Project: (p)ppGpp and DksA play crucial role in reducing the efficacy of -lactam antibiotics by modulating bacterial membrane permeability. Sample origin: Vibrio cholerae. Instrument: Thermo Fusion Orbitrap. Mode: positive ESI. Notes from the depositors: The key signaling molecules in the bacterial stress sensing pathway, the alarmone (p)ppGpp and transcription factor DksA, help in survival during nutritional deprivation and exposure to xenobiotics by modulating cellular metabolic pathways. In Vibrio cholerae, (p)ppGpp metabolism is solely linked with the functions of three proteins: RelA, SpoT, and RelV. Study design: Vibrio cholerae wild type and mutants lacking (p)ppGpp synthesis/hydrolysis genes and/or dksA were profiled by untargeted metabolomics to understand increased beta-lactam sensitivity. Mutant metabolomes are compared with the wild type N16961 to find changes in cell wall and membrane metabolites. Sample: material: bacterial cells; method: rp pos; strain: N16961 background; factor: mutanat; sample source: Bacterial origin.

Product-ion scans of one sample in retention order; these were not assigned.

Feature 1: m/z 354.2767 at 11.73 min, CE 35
strong (>30%): 354.2711
medium (5-30%): 353.2676

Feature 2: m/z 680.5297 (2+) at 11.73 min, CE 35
strong (>30%): 350.2591
medium (5-30%): 112.0286 231.1437 313.2061 350.7608 387.2431 515.3983 515.8999
weak (<5%): 71.0859 131.0021 223.0497 295.1955 313.2747

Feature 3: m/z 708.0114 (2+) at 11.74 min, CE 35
strong (>30%): 457.2043 475.2150 542.8789 543.3805
medium (5-30%): 210.9685 377.7398 429.1731 447.1836 458.2074 476.2182 510.2523 575.5051 711.4295 787.4828

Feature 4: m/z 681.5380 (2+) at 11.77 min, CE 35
strong (>30%): 350.2590 350.7609 351.2618 496.2708 515.8993 664.4576
medium (5-30%): 231.6447 440.2099 495.2689 515.3983 516.4025 540.5024 552.3348 608.3970

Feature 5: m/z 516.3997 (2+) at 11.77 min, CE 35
strong (>30%): 143.0168 350.2590 350.7609 351.2627
medium (5-30%): 89.0058 112.0284 115.0217 231.1438 231.6455 295.1960 313.2056 329.2157 330.2186 388.2465

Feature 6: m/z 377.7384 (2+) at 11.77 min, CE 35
strong (>30%): 136.9317 457.2043 475.2151
medium (5-30%): 154.9423 172.9528 192.9580 210.9686 321.2115 339.2221 429.1732 447.1841 458.2078 476.2185 489.2310

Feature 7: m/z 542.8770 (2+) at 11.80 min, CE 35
strong (>30%): 457.2043 475.2151
medium (5-30%): 136.9317 210.9685 377.7395 429.1729 447.1829 458.2085 476.2186 510.2527 542.8788 575.5076 711.4288 787.4863

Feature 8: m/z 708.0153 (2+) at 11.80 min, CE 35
strong (>30%): 95.0859 173.5337 314.2768 457.2032 475.2149 534.6549 542.8776 575.5028
medium (5-30%): 77.1420 96.2437 313.2758 433.1169 528.4904 788.7175

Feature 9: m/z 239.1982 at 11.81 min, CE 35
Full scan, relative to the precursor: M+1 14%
strong (>30%): 239.1989
medium (5-30%): 57.0701 60.0589 67.0431 81.0700 93.0522 95.0859 115.8674 119.0135 153.9806 196.2278 204.1847

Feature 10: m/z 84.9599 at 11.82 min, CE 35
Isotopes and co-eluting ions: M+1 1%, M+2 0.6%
strong (>30%): 50.4599 51.9317 52.2720 74.0756 80.6046

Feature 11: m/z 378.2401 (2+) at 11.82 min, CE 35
strong (>30%): 136.9316 457.2043 475.2150
medium (5-30%): 154.9422 172.9528 192.9579 197.9845 210.9686 321.2114 429.1730 447.1838 458.2078 476.2184 489.2305

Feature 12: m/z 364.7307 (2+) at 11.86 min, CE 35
strong (>30%): 136.9316 154.9422 210.9689 449.1992 685.4133
medium (5-30%): 172.9532 192.9578 228.9788 429.1731 431.1881 447.1825 448.1871 450.2026 686.4177

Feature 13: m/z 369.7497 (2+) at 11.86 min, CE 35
strong (>30%): 57.0701 71.0856 156.9751 173.5358 182.0071 194.9908 200.0178 220.0226 238.0332 431.2070 459.2373 460.2409 695.4517 696.4568

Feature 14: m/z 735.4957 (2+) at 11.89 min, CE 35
strong (>30%): 475.2148 575.5049
medium (5-30%): 67.0544 83.0858 95.0858 290.9348 447.1841 457.2049 555.1813 563.5051 570.1939 576.5088 598.2255 735.4954

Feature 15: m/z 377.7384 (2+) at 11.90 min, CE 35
strong (>30%): 457.2043 475.2151
medium (5-30%): 136.9317 154.9423 172.9529 192.9580 197.9848 210.9686 228.9793 321.2112 429.1734 447.1839 458.2076 476.2184

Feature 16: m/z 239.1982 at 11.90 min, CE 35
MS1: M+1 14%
strong (>30%): 239.1990
medium (5-30%): 70.0847 124.8814 147.1460 204.0551

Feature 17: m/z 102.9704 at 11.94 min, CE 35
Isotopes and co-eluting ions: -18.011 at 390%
strong (>30%): 54.6149 60.4520 61.1561 66.1332 71.3314 72.3372 84.6511

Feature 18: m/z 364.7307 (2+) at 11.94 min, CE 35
strong (>30%): 136.9316 154.9421 210.9689 449.1992
medium (5-30%): 118.9205 172.9526 192.9579 228.9791 429.1737 431.1881 447.1837 450.2007 685.4120 686.4171

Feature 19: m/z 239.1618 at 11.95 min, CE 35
strong (>30%): 239.1625
medium (5-30%): 69.9995 84.9600 95.0862 146.0599

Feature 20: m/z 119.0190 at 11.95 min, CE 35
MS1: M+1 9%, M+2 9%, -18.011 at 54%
strong (>30%): 51.6128 53.6973 58.8239 58.8405 59.8474 60.9288 76.7834 82.9914 86.3064

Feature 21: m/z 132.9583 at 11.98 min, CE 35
strong (>30%): 68.9825 86.9932 105.0038 119.0195
medium (5-30%): 73.0652 91.0242 101.0087
weak (<5%): 105.0701

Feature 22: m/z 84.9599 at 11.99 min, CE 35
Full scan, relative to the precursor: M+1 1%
strong (>30%): 53.9023 56.9650 57.2093 76.2423

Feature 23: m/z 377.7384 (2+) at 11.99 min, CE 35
strong (>30%): 457.2043 475.2151
medium (5-30%): 136.9317 154.9423 172.9526 192.9578 210.9686 321.2113 339.2217 429.1728 447.1844 458.2079 476.2187 489.2299

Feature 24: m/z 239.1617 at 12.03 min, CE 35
strong (>30%): 173.5365 239.1626
medium (5-30%): 59.6788 64.1706 67.8767 74.6542 84.9601 105.5107

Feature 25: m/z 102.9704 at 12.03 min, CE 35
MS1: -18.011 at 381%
strong (>30%): 52.2964 56.5741 62.1679 66.6886 69.8040 81.3365 81.7657 85.8969 86.0710 87.6844

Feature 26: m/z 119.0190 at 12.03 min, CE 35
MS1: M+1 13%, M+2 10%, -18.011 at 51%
strong (>30%): 52.1035 58.2197 73.4765 74.2619 75.8032 78.7568 81.0170 97.3772 109.5747

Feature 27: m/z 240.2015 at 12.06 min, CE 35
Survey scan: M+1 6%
strong (>30%): 83.3371 85.0190 94.3199 181.6450 184.5479 240.2022

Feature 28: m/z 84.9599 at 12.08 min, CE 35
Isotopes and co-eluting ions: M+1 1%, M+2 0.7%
strong (>30%): 52.1532 56.9650 58.3409 69.4434

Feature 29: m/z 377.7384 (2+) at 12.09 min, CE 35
strong (>30%): 210.9688 457.2049 475.2153
medium (5-30%): 136.9315 154.9422 192.9584 197.9845 321.2121 429.1730 447.1840 458.2088 476.2183 489.2317 557.3690

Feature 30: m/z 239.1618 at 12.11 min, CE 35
strong (>30%): 239.1626
medium (5-30%): 57.9336 81.0496 84.9599 96.9925 122.0338 132.8220 135.1745 194.9736 198.8955 216.1091 230.1081
